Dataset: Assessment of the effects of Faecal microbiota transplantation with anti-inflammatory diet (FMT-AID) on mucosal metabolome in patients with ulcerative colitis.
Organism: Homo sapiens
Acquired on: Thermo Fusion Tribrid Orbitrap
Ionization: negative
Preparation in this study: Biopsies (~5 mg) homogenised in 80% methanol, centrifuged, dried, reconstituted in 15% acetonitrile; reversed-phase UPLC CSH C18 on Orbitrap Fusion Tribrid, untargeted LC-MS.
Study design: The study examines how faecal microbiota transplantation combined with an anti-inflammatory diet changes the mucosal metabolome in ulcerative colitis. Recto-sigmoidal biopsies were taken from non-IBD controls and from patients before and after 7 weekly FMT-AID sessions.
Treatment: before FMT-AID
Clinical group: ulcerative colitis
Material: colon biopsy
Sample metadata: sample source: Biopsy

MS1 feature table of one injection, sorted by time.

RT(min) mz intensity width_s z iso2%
5.49 167.032 3.8e4 7 - -
5.49 407.045 3.4e4 9 - -
5.49 317.063 3.3e4 7 - -
5.49 258.146 3.1e4 12 - -
5.49 386.205 3.1e4 12 - -
5.49 343.199 2.9e4 24 - -
5.49 263.038 2.8e4 7 - -
5.49 75.009 2.5e4 123 - -
5.49 417.001 2.2e4 7 - -
5.49 390.017 2.0e4 7 - -
5.49 284.162 1.9e4 9 - -
5.49 208.995 1.9e4 64 - -
5.49 406.195 1.9e4 7 - -
5.52 272.162 6.1e4 14 - -
5.52 298.141 5.1e4 7 - -
5.52 583.361 4.3e4 7 - -
5.52 265.120 4.2e4 12 - -
5.52 330.204 3.7e4 17 - -
5.52 414.236 3.3e4 12 - -
5.52 678.348 3.2e4 16 - -
5.52 316.040 2.6e4 54 - -
5.55 464.216 1.0e5 10 1 -
5.55 326.047 6.8e4 7 - -
5.55 602.280 6.2e4 9 - -
5.55 366.167 4.6e4 9 - -
5.55 615.264 4.2e4 7 - -
5.55 238.054 4.0e4 12 - -
5.55 365.147 1.7e4 19 - -
5.58 468.320 2.5e5 10 1 -
5.58 291.135 1.2e5 7 - -
5.58 295.128 9.6e4 16 1 -
5.58 328.188 5.8e4 12 - -
5.58 336.120 4.3e4 10 - -
5.58 456.211 4.1e4 7 - -
5.58 513.341 3.9e4 9 - -
5.58 633.088 3.7e4 78 - -
5.58 215.868 2.7e4 14 - -
5.58 469.242 2.4e4 12 - -
5.58 284.071 2.2e4 7 - -
5.58 389.168 2.2e4 12 - -
5.58 572.269 1.9e4 10 - -
5.58 705.359 1.7e4 9 - -
5.61 245.130 2.5e5 7 - -
5.61 803.327 1.2e5 7 1 -
5.61 400.198 7.8e4 9 1 -
5.61 470.669 7.1e4 26 2 -
5.61 652.101 5.6e4 71 1 -
5.61 393.142 4.0e4 9 - -
5.61 732.289 3.7e4 7 - -
5.61 536.307 3.0e4 9 - -
5.61 475.199 2.9e4 7 - -
5.61 481.661 1.7e4 24 - -
5.61 628.137 1.7e4 68 - -
5.64 230.965 1.2e5 7 - -
5.64 330.167 9.2e4 12 - -
5.64 302.172 8.7e4 12 1 -
5.64 457.586 6.0e4 54 2 -
5.64 293.115 5.3e4 12 - -
5.64 497.190 3.7e4 7 - -
5.64 699.381 3.6e4 10 - -
5.64 738.806 3.1e4 7 2 -
5.64 627.348 2.8e4 9 - -
5.64 792.391 2.2e4 14 - -
5.67 257.984 1.5e5 7 - -
5.67 387.189 6.7e4 28 1 -
5.67 162.839 6.2e4 10 - -
5.67 160.842 5.5e4 10 - -
5.67 124.007 4.9e4 14 - -
5.67 373.173 4.2e4 14 - -
5.67 366.131 3.3e4 10 - -
5.67 187.861 2.2e4 9 - -
5.67 170.871 1.8e4 23 - -
5.67 293.151 1.7e4 17 - -
5.67 442.231 1.7e4 12 - -
5.70 651.098 2.3e5 82 - -
5.70 544.227 8.0e4 9 - -
5.70 279.099 7.8e4 7 - -
5.70 227.104 6.7e4 10 - -
5.70 259.076 5.3e4 10 - -
5.70 688.390 4.9e4 10 1 -
5.70 374.157 4.3e4 10 - -
5.70 302.136 3.3e4 9 - -
5.70 583.238 2.8e4 9 2 -
5.70 569.306 2.4e4 9 - -
5.70 529.300 1.6e4 9 - -
5.73 163.040 9.5e4 7 - -
5.73 266.028 8.7e4 7 - -
5.73 263.973 7.4e4 7 - -
5.73 325.973 6.6e4 7 - -
5.73 388.173 6.3e4 10 - -
5.73 239.009 6.0e4 7 - -
5.73 317.026 5.5e4 7 - -
5.73 135.045 4.8e4 7 - -
5.73 523.217 4.4e4 12 1 -
5.73 280.976 4.0e4 7 - -
5.73 143.035 3.4e4 14 - -
5.73 311.009 3.0e4 7 - -
5.73 127.040 3.0e4 9 - -
5.73 161.082 2.7e4 9 - -
5.73 312.193 1.9e4 9 - -
5.73 279.028 1.7e4 10 - -
5.73 474.221 1.7e4 24 - -
5.75 229.156 9.5e4 12 - -
5.75 126.905 9.2e4 10 - -
5.75 219.051 7.5e4 19 - -
5.75 427.220 5.8e4 10 - -
5.75 261.125 5.0e4 12 - -
5.75 399.189 4.1e4 7 - -
5.75 284.126 3.5e4 7 - -
5.75 298.178 3.4e4 16 - -
5.75 99.045 2.7e4 10 - -
5.75 529.264 2.4e4 10 - -
5.75 461.190 2.2e4 12 - -
5.75 430.231 2.0e4 14 - -
5.75 515.321 1.8e4 12 - -
5.75 341.183 1.7e4 30 - -
5.78 428.288 1.4e5 10 1 -
5.78 314.173 5.7e4 12 - -
5.78 360.178 3.5e4 17 - -
5.78 352.151 2.5e4 16 - -
5.78 247.109 2.4e4 7 - -
5.78 518.211 2.1e4 9 - -
5.78 359.194 1.7e4 10 - -
5.81 444.211 2.0e4 19 - -
5.84 275.032 2.0e5 10 - -
5.84 289.980 1.7e5 10 - -
5.84 381.117 1.3e5 9 - -
5.84 142.051 1.1e5 14 - -
5.84 284.162 8.7e4 14 1 -
5.84 148.044 6.7e4 10 - -
5.84 272.977 6.5e4 10 - -
5.84 248.013 6.3e4 9 - -
5.84 318.983 5.4e4 10 - -
5.84 326.030 5.3e4 10 - -
5.84 334.977 4.4e4 10 - -
5.84 308.954 3.3e4 10 - -
5.84 322.141 3.3e4 16 - -
5.84 253.050 3.0e4 12 - -
5.84 191.054 2.9e4 9 - -
5.84 320.013 2.9e4 10 - -
5.84 376.067 2.5e4 89 - -
5.84 366.215 2.2e4 10 - -
5.84 407.158 1.9e4 9 - -
5.84 288.032 1.8e4 9 - -
5.84 250.010 1.7e4 10 - -
5.87 227.056 1.1e5 7 - -
5.87 292.131 4.4e4 12 - -
5.87 430.195 3.7e4 5 - -
5.87 586.285 2.5e4 9 - -
5.87 417.200 2.0e4 14 - -
5.90 259.130 2.4e5 7 - -
5.90 549.089 2.2e5 66 1 -
5.90 587.342 9.9e4 12 1 -
5.90 252.037 8.2e4 7 - -
5.90 627.133 8.0e4 64 - -
5.90 350.136 6.0e4 17 - -
5.90 291.099 4.6e4 9 - -
5.90 719.811 3.3e4 10 2 -
5.90 584.379 2.9e4 10 - -
5.90 447.210 2.8e4 12 - -
5.90 222.077 2.6e4 10 - -
5.90 544.275 2.0e4 10 - -
5.93 158.082 2.0e5 10 - -
5.93 380.147 9.4e4 12 1 -
5.93 508.206 5.5e4 9 - -
5.93 618.257 3.0e4 7 - -
5.93 445.195 2.8e4 17 - -
5.93 609.325 1.7e4 9 - -
5.93 475.206 1.7e4 9 - -
5.96 590.280 1.3e5 7 - -
5.96 160.040 5.7e4 7 - -
5.96 624.265 3.4e4 10 - -
5.96 336.121 3.1e4 9 - -
5.96 135.902 2.8e4 166 - -
5.96 758.382 2.1e4 7 - -
5.96 577.264 2.0e4 9 - -
5.96 743.266 2.0e4 7 - -
5.96 163.941 1.9e4 159 - -
5.96 179.936 1.9e4 170 - -
5.99 204.030 3.4e4 7 - -
5.99 546.183 3.3e4 9 - -
5.99 328.188 3.2e4 12 - -
5.99 260.104 2.6e4 10 - -
5.99 489.572 2.6e4 139 - -
5.99 430.087 2.6e4 16 - -
5.99 431.215 2.4e4 14 - -
5.99 344.183 2.4e4 10 - -
5.99 289.886 1.6e4 111 - -
6.02 681.286 2.5e5 10 1 6
6.02 524.200 2.4e5 10 1 -
6.02 606.076 2.0e5 194 - -
6.02 656.364 7.1e4 10 1 -
6.02 263.140 5.0e4 12 - -
6.02 459.210 3.1e4 12 - -
6.02 436.184 3.0e4 9 - -
6.02 177.903 2.5e4 35 - -
6.02 545.259 2.4e4 10 - -
6.02 270.044 2.2e4 17 - -
6.02 379.163 1.7e4 7 - -
6.02 373.210 1.6e4 12 - -
6.04 298.070 2.8e5 106 1 -
6.04 129.936 1.5e5 177 - -
6.04 522.185 7.3e4 9 1 -
6.04 342.167 6.4e4 12 - -
6.04 151.040 4.9e4 16 - -
6.04 438.075 4.2e4 67 2 -
6.04 275.880 4.1e4 111 - -
6.04 458.226 3.0e4 14 - -
6.04 648.301 3.0e4 9 - -
6.04 171.947 2.8e4 102 - -
6.04 583.272 2.8e4 9 - -
6.04 320.052 2.7e4 97 - -
6.04 279.099 2.7e4 9 - -
6.04 219.845 2.7e4 52 - -
6.04 470.263 2.5e4 10 - -
6.04 324.193 1.8e4 9 - -
6.04 375.878 1.8e4 147 - -
6.07 653.838 8.6e4 9 2 -
6.07 197.808 4.4e4 12 - -
6.07 195.811 3.8e4 16 - -
6.07 484.203 3.7e4 9 - -
6.07 257.819 3.2e4 38 - -
6.07 255.822 3.2e4 85 - -
6.07 701.422 3.0e4 10 1 -
6.07 484.278 2.3e4 9 - -
6.07 479.211 2.2e4 9 - -
6.07 227.104 2.1e4 10 - -
6.07 213.880 1.9e4 87 - -
6.07 315.834 1.9e4 87 - -
6.07 614.353 1.7e4 9 - -
6.07 221.842 1.7e4 50 - -
6.10 410.157 2.8e5 9 1 -
6.10 609.218 3.4e4 10 - -
6.10 452.193 3.3e4 9 - -
6.10 446.134 3.0e4 9 - -
6.10 328.152 2.9e4 17 - -
6.10 355.199 1.7e4 21 - -
6.10 413.205 1.6e4 36 - -
6.13 138.056 2.6e5 7 - -
6.13 281.112 2.1e5 7 - -
6.13 93.034 1.9e5 7 - -
6.13 265.953 7.7e4 7 - -
6.13 182.046 5.1e4 12 - -
6.13 428.252 4.3e4 10 - -
6.13 753.396 2.6e4 14 - -
6.13 222.950 2.0e4 68 - -
6.13 784.329 1.8e4 7 - -
6.13 306.146 1.7e4 10 - -
6.16 283.070 6.0e4 7 - -
6.16 232.119 4.8e4 9 - -
6.16 318.146 4.3e4 30 - -
6.16 356.183 3.6e4 14 - -
6.16 183.030 3.2e4 7 - -
6.16 364.152 2.4e4 10 - -
6.16 735.333 2.0e4 7 - -
6.16 628.296 1.9e4 9 - -
6.16 173.009 1.9e4 163 - -
6.16 422.158 1.8e4 7 - -
6.19 603.314 1.8e5 9 2 -
6.19 527.213 6.4e4 7 - -
6.19 442.279 3.3e4 10 - -
6.19 529.264 2.3e4 16 - -
6.19 386.049 2.3e4 35 - -
6.19 588.076 2.1e4 179 - -
6.19 369.178 1.9e4 9 - -
6.19 614.305 1.9e4 7 - -
6.22 426.153 6.8e4 9 - -
6.22 573.232 5.9e4 7 - -
6.22 513.305 4.3e4 9 - -
6.22 293.151 4.0e4 12 - -
6.22 394.163 4.0e4 12 - -
6.22 613.333 3.8e4 9 - -
6.22 145.924 3.0e4 315 - -
6.22 265.851 2.4e4 109 - -
6.22 576.243 2.2e4 10 - -
6.22 206.973 2.1e4 184 - -
6.22 612.122 1.9e4 73 - -
6.25 239.903 2.4e5 172 - -
6.25 387.226 9.3e4 12 1 -
6.25 568.311 4.5e4 10 - -
6.25 516.232 4.4e4 9 - -
6.25 371.267 3.3e4 12 - -
6.25 307.891 3.2e4 109 - -
6.25 353.897 3.1e4 104 - -
6.25 197.902 3.1e4 165 - -
6.25 207.051 3.0e4 350 - -
6.25 399.273 2.9e4 12 - -
6.25 257.914 2.2e4 166 - -
6.25 243.172 2.1e4 10 - -
6.25 472.242 1.9e4 31 - -
6.25 237.908 1.7e4 175 - -
6.28 285.909 1.4e5 163 - -
6.28 325.538 5.1e4 151 - -
6.28 211.918 5.1e4 132 - -
6.28 184.916 4.3e4 163 - -
6.28 518.284 4.2e4 10 - -
6.28 207.015 3.7e4 175 - -
6.28 189.077 3.7e4 7 - -
6.28 157.012 3.7e4 156 - -
6.28 587.031 3.0e4 163 - -
6.28 261.851 2.8e4 166 - -
6.28 479.179 2.7e4 10 - -
6.28 273.002 2.6e4 160 - -
6.28 633.265 2.5e4 12 - -
6.28 652.083 2.4e4 116 - -
6.28 130.984 2.4e4 120 - -
6.28 178.949 1.9e4 188 - -
6.28 378.919 1.8e4 111 - -
6.31 129.976 1.2e5 146 - -
6.31 303.914 5.7e4 106 - -
6.31 310.932 5.0e4 104 - -
6.31 720.298 3.1e4 12 - -
6.31 227.895 3.0e4 109 - -
6.31 665.831 2.7e4 7 2 -
6.31 438.567 2.6e4 137 - -
6.31 138.980 2.4e4 191 - -
6.31 153.869 2.2e4 88 - -
6.31 461.594 1.9e4 40 - -
6.31 421.174 1.8e4 10 - -
6.31 217.866 1.7e4 49 - -
6.31 198.936 1.7e4 149 - -
6.33 565.049 2.9e5 170 1 5
6.33 225.897 8.2e4 163 - -
6.33 92.007 6.2e4 179 - -
6.33 263.009 5.1e4 173 - -
6.33 486.222 3.7e4 8 - -
6.33 902.979 3.2e4 7 2 -
6.33 318.110 3.1e4 7 - -
6.33 398.205 2.5e4 9 - -
6.33 299.920 2.5e4 114 - -
6.33 201.906 2.4e4 104 - -
6.33 689.357 2.4e4 7 - -
6.33 216.854 2.3e4 94 - -
6.33 357.215 2.2e4 34 - -
6.33 252.917 2.0e4 99 - -
6.33 401.205 1.8e4 10 - -
6.33 92.928 1.7e4 97 - -
6.36 346.116 2.1e5 7 - -
6.36 763.358 1.9e5 8 2 -
6.36 102.957 1.4e5 233 - -
6.36 378.169 8.6e4 7 - -
6.36 299.089 6.7e4 7 - -
6.36 91.005 3.2e4 22 - -
6.36 774.350 2.8e4 8 2 -
6.36 257.140 2.7e4 7 - -
6.36 93.008 2.5e4 203 - -
6.36 458.062 2.2e4 216 - -
6.36 174.887 2.1e4 104 - -
6.36 246.887 1.9e4 118 - -
6.36 462.068 1.8e4 198 - -
6.39 687.276 4.7e4 8 - -
6.39 186.929 3.8e4 177 - -
6.39 220.065 3.4e4 14 - -
6.39 263.140 2.4e4 12 - -
6.39 562.253 2.1e4 8 - -
6.42 299.104 2.3e5 7 - -
6.42 158.979 2.0e5 256 - -
6.42 655.854 5.5e4 8 2 -
6.42 191.946 4.6e4 118 - -
6.42 414.214 3.7e4 10 - -
6.42 700.366 2.9e4 7 - -
6.42 710.842 2.7e4 10 2 -
6.44 242.944 1.4e5 116 - -
6.44 135.030 1.1e5 188 - -
6.44 180.973 9.0e4 231 - -
6.44 411.128 8.5e4 10 - -
6.44 414.237 6.8e4 15 1 -
6.44 628.071 6.6e4 135 - -
6.44 201.077 3.1e4 8 - -
6.44 640.255 2.7e4 7 - -
6.44 175.959 2.7e4 148 - -
6.44 628.057 2.2e4 147 - -
6.44 172.098 2.1e4 7 - -
6.44 283.903 1.8e4 158 - -
6.44 381.215 1.8e4 10 - -
6.44 419.194 1.8e4 21 - -
6.44 557.343 1.6e4 10 - -
6.47 852.455 1.1e5 8 2 -
6.47 315.097 9.1e4 8 - -
6.47 663.337 3.3e4 12 - -
6.47 482.226 3.0e4 8 - -
6.47 166.924 2.5e4 125 - -
6.47 863.446 2.2e4 7 2 -
6.47 688.870 1.9e4 8 2 -
6.47 621.822 1.9e4 7 - -
6.47 257.007 1.7e4 226 - -
6.50 115.040 7.4e4 208 - -
6.50 233.931 5.1e4 161 - -
6.50 104.954 4.8e4 230 - -
6.50 246.039 3.6e4 19 - -
6.50 662.296 2.9e4 12 - -
6.50 375.168 2.5e4 10 - -
6.50 203.093 2.5e4 10 - -
6.50 189.932 2.4e4 128 - -
6.50 442.268 2.2e4 14 - -
6.50 579.327 2.1e4 12 - -
6.50 617.960 1.7e4 173 - -
6.53 854.392 1.1e5 7 1 -
6.53 164.927 8.1e4 118 - -
6.53 252.088 3.2e4 14 - -
